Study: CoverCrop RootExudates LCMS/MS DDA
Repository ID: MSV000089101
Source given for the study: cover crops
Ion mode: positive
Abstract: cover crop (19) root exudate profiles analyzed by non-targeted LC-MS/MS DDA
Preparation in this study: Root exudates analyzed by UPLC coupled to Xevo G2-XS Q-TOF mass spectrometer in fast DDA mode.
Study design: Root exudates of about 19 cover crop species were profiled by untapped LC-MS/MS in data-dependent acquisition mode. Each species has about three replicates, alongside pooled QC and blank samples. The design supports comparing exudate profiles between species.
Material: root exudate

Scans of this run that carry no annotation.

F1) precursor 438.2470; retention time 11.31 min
m/z & abundance (%) \\
59.061 & 22 \\
89.060 & 22 \\
105.074 & 22 \\
147.114 & 25 \\
171.155 & 100 \\
172.132 & 37 \\
180.908 & 94 \\
210.173 & 27 \\
228.228 & 24 \\
229.125 & 43 \\
241.190 & 27 \\
251.023 & 23 \\
293.226 & 31 \\
294.850 & 24 \\
298.137 & 24 \\
315.787 & 23 \\
327.160 & 28 \\
351.245 & 23 \\
397.186 & 24 \\
397.259 & 36 \\
397.275 & 28 \\
402.342 & 51 \\

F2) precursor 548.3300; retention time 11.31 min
m/z & abundance (%) \\
217.975 & 12 \\
222.139 & 13 \\
247.071 & 12 \\
276.242 & 28 \\
296.231 & 11 \\
334.168 & 14 \\
382.165 & 13 \\
387.280 & 14 \\
417.333 & 13 \\
435.310 & 30 \\
447.246 & 13 \\
449.159 & 47 \\
463.302 & 15 \\
486.418 & 18 \\
487.423 & 13 \\
487.733 & 15 \\
508.228 & 13 \\
529.317 & 13 \\
530.440 & 18 \\
531.338 & 13 \\
531.441 & 19 \\
548.333 & 100 \\

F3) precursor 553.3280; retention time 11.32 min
m/z & abundance (%) \\
95.087 & 25 \\
149.019 & 26 \\
183.067 & 100 \\
190.109 & 21 \\
232.165 & 23 \\
251.219 & 43 \\
257.256 & 29 \\
280.198 & 28 \\
320.961 & 32 \\
323.253 & 25 \\
371.203 & 26 \\
376.157 & 25 \\
422.302 & 26 \\
435.326 & 22 \\
441.167 & 58 \\
449.165 & 39 \\
490.373 & 22 \\
493.331 & 31 \\
498.159 & 25 \\
513.255 & 22 \\
519.386 & 25 \\
524.335 & 25 \\

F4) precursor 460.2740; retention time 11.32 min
m/z & abundance (%) \\
167.147 & 94 \\
189.086 & 43 \\
191.075 & 51 \\
208.981 & 53 \\
226.155 & 41 \\
286.176 & 43 \\
286.815 & 59 \\
315.130 & 57 \\
317.210 & 43 \\
343.007 & 43 \\
347.235 & 45 \\
361.276 & 43 \\
373.200 & 43 \\
379.199 & 41 \\
399.368 & 65 \\
401.296 & 40 \\
401.308 & 87 \\
419.253 & 100 \\
419.281 & 90 \\
424.271 & 41 \\
425.356 & 51 \\
452.528 & 45 \\

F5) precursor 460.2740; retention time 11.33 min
m/z & abundance (%) \\
98.020 & 29 \\
105.069 & 31 \\
111.011 & 50 \\
112.991 & 29 \\
150.084 & 37 \\
162.136 & 31 \\
175.049 & 32 \\
204.125 & 37 \\
240.902 & 29 \\
257.025 & 29 \\
258.165 & 56 \\
268.183 & 35 \\
277.226 & 34 \\
294.125 & 69 \\
305.216 & 29 \\
345.120 & 31 \\
379.208 & 34 \\
380.153 & 34 \\
401.317 & 66 \\
403.324 & 100 \\
419.199 & 31 \\
443.419 & 88 \\

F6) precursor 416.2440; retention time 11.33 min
m/z & abundance (%) \\
121.104 & 39 \\
125.135 & 35 \\
135.114 & 34 \\
151.148 & 37 \\
182.192 & 100 \\
189.168 & 66 \\
201.093 & 31 \\
233.161 & 34 \\
260.088 & 32 \\
265.126 & 42 \\
270.196 & 56 \\
295.107 & 29 \\
328.289 & 34 \\
335.012 & 39 \\
344.070 & 89 \\
375.162 & 42 \\
375.175 & 74 \\
376.291 & 29 \\
376.325 & 85 \\
381.299 & 42 \\

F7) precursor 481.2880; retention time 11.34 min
m/z & abundance (%) \\
89.057 & 40 \\
96.924 & 37 \\
97.102 & 25 \\
123.120 & 29 \\
148.106 & 28 \\
156.052 & 24 \\
156.059 & 36 \\
173.140 & 28 \\
189.131 & 37 \\
217.206 & 25 \\
221.134 & 25 \\
279.052 & 26 \\
310.317 & 39 \\
327.302 & 34 \\
353.274 & 68 \\
393.284 & 27 \\
399.279 & 24 \\
401.318 & 25 \\
415.079 & 30 \\
440.269 & 32 \\
441.299 & 100 \\
458.326 & 41 \\

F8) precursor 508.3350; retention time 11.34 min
m/z & abundance (%) \\
131.034 & 23 \\
171.071 & 43 \\
196.099 & 23 \\
233.090 & 24 \\
279.097 & 33 \\
281.113 & 22 \\
298.180 & 24 \\
307.265 & 30 \\
320.266 & 33 \\
340.162 & 38 \\
344.341 & 100 \\
347.251 & 28 \\
383.197 & 49 \\
383.217 & 65 \\
385.799 & 23 \\
386.699 & 22 \\
408.671 & 24 \\
421.219 & 38 \\
432.354 & 24 \\
473.348 & 23 \\
491.524 & 28 \\
508.334 & 67 \\

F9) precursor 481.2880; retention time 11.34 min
m/z & abundance (%) \\
89.058 & 24 \\
121.103 & 24 \\
125.099 & 53 \\
157.076 & 19 \\
195.099 & 27 \\
197.087 & 27 \\
200.968 & 22 \\
216.152 & 45 \\
240.271 & 35 \\
320.156 & 59 \\
321.166 & 24 \\
339.189 & 20 \\
399.221 & 20 \\
401.361 & 25 \\
413.303 & 20 \\
421.278 & 21 \\
422.315 & 47 \\
437.279 & 33 \\
441.288 & 100 \\
441.310 & 67 \\
442.749 & 29 \\
451.202 & 24 \\

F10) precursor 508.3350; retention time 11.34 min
m/z & abundance (%) \\
89.055 & 46 \\
105.071 & 31 \\
179.110 & 27 \\
207.170 & 38 \\
217.165 & 49 \\
228.137 & 31 \\
235.089 & 26 \\
245.115 & 37 \\
280.059 & 34 \\
295.217 & 44 \\
296.199 & 27 \\
301.082 & 32 \\
353.251 & 34 \\
357.160 & 27 \\
364.355 & 46 \\
376.855 & 27 \\
383.197 & 32 \\
383.264 & 30 \\
384.199 & 33 \\
385.813 & 28 \\
468.312 & 46 \\
508.332 & 100 \\

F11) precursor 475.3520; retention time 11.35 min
m/z & abundance (%) \\
93.070 & 35 \\
105.077 & 44 \\
105.998 & 37 \\
106.957 & 100 \\
118.095 & 37 \\
125.024 & 61 \\
153.056 & 39 \\
162.906 & 32 \\
210.098 & 66 \\
236.108 & 61 \\
256.135 & 60 \\
274.907 & 32 \\
279.071 & 32 \\
291.263 & 39 \\
355.993 & 44 \\
388.321 & 73 \\
419.202 & 45 \\
430.373 & 82 \\
431.039 & 42 \\
432.188 & 32 \\
435.322 & 68 \\
440.304 & 32 \\

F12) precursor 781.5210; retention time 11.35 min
m/z & abundance (%) \\
125.093 & 2 \\
184.076 & 3 \\
246.129 & 5 \\
348.157 & 3 \\
376.316 & 2 \\
377.320 & 2 \\
472.419 & 2 \\
501.268 & 2 \\
566.327 & 2 \\
586.016 & 3 \\
595.454 & 2 \\
625.750 & 2 \\
653.353 & 2 \\
694.911 & 3 \\
707.290 & 2 \\
708.631 & 3 \\
718.404 & 3 \\
721.499 & 2 \\
737.461 & 2 \\
742.305 & 2 \\
763.319 & 3 \\
781.513 & 100 \\
